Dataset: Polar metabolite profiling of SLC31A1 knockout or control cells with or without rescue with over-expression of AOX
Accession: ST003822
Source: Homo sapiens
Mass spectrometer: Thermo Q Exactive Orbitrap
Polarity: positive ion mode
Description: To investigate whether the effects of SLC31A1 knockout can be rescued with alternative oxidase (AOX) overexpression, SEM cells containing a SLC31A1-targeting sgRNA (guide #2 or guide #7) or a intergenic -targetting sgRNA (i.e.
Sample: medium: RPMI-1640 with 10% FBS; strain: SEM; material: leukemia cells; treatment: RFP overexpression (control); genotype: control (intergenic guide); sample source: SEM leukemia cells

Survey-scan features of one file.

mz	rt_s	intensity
178.123	83	7.2e5
838.550	89	8.4e5
812.539	89	5.2e5
840.565	89	4.7e5
814.555	89	4.3e5
904.586	91	3.0e6
790.554	91	2.0e6
902.389	91	8.9e5
627.530	91	8.2e5
836.535	91	7.7e5
902.570	91	7.2e5
788.538	91	6.7e5
762.521	91	5.4e5
887.558	91	4.7e5
918.368	91	4.3e5
674.280	91	4.2e5
885.361	91	4.1e5
84.507	92	6.6e5
680.473	92	6.0e5
538.520	92	5.1e5
654.329	92	5.0e5
776.548	92	3.8e5
768.545	94	3.4e6
391.283	94	2.9e6
724.523	94	2.1e6
766.530	94	1.9e6
744.550	94	1.6e6
750.533	94	1.2e6
474.008	94	1.1e6
149.023	94	8.7e5
87.399	94	8.5e5
854.561	94	6.2e5
442.036	94	5.3e5
748.517	94	5.2e5
663.451	94	5.0e5
810.595	95	1.5e7
808.579	95	1.3e7
782.562	95	1.0e7
834.596	95	4.8e6
832.581	95	4.0e6
